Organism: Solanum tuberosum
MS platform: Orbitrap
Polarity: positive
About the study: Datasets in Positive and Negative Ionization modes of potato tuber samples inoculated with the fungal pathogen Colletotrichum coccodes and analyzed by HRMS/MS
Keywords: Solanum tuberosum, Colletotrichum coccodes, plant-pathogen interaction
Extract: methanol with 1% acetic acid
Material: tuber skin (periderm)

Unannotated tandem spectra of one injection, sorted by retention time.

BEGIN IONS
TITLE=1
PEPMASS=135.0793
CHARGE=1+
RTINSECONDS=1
135.0792 63
95.0607 2
94.0531 86
93.0453 100
84.0325 11
83.0247 3
81.0455 1
68.0378 2
END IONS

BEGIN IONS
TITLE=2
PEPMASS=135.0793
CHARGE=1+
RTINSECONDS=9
135.0792 67
109.0402 2
107.0497 2
95.0609 2
94.0531 85
93.0453 100
84.0325 12
83.0247 4
81.0454 1
68.0377 2
END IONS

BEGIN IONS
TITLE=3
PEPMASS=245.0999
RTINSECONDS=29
245.0991 100
181.0965 6
146.9619 5
131.9742 10
128.9511 5
119.0871 3
113.9641 6
108.9585 3
91.9696 5
84.9601 3
79.9816 3
73.0290 5
72.9377 5
57.0708 6
57.0341 4
END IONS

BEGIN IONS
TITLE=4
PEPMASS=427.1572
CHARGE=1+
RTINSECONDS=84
427.1557 100
265.1046 13
244.9902 8
208.0184 8
203.0531 12
185.0431 8
119.0381 7
93.8833 7
85.0291 8
70.0485 7
END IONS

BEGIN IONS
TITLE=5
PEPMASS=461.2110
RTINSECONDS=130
440.3543 4
426.3382 5
399.3434 17
398.3410 100
388.6840 8
388.1829 4
380.3301 5
378.0222 7
302.0070 4
290.0070 8
289.0010 5
287.9915 11
276.9978 4
275.9923 20
234.9897 4
215.9715 3
211.9759 3
209.9604 4
199.9755 3
187.9759 6
186.9671 4
185.9615 5
169.9659 5
161.9607 7
144.9581 4
98.0966 8
81.0339 4
55.9352 3
END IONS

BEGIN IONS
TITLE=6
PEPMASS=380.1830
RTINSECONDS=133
326.2347 58
275.9945 56
274.0184 57
215.9711 57
187.9767 74
162.9687 90
150.1279 100
144.9581 96
103.8812 61
98.0970 79
END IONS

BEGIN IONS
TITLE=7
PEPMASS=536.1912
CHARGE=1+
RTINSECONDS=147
511.8582 2
484.3626 2
354.7342 2
335.0920 2
323.0909 100
321.0754 3
308.0667 6
303.0637 2
295.0963 10
292.0738 3
280.0732 3
271.9340 2
264.0774 2
263.0696 10
235.0743 5
229.0490 2
221.0448 4
195.8146 2
177.0543 4
149.0598 4
137.0594 4
66.9222 2
END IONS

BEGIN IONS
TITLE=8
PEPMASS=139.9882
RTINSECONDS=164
116.9726 24
114.0895 15
111.9684 2
102.9627 2
94.0657 2
74.0973 100
57.9357 5
56.9657 5
END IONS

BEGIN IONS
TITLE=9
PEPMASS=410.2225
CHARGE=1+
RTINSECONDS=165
387.2063 100
369.1953 79
351.1858 35
333.1744 18
311.9056 2
287.1183 3
269.1076 11
261.1038 3
259.1222 3
258.0774 4
247.0859 40
229.0752 41
217.0752 3
213.0803 3
133.9358 3
END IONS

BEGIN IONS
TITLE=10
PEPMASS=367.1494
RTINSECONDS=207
367.1482 100
315.8835 5
62.0067 4
END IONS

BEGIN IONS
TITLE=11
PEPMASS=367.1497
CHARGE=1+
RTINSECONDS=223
367.1497 100
343.8809 3
331.1724 4
258.9281 2
END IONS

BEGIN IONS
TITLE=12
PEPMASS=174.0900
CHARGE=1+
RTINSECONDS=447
174.0900 100
165.0086 2
159.0670 2
147.0790 10
134.0716 2
133.0635 60
132.0811 1
132.0559 4
111.0554 4
107.0481 4
106.0530 15
96.0324 2
94.0529 2
93.0449 1
92.0374 87
65.0268 14
54.9007 1
52.0190 3
END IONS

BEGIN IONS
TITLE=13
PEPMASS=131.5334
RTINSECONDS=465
121.9661 5
116.9721 9
115.9641 23
111.0203 2
107.9509 3
106.0149 11
105.0447 1
100.0144 2
97.0098 100
91.0294 23
89.9404 2
88.0046 79
86.0967 3
85.0765 4
82.0295 1
78.9992 2
62.9298 8
57.9357 2
END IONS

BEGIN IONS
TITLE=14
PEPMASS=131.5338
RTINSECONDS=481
121.9665 7
116.9725 9
115.9644 23
111.0206 2
107.9510 4
106.0153 13
105.0451 2
100.0144 1
97.0101 100
91.0297 62
90.0219 1
89.9405 3
88.0049 84
86.0970 3
85.0768 5
82.0294 2
78.9994 3
73.0293 1
64.0191 2
62.9300 9
57.9357 2
END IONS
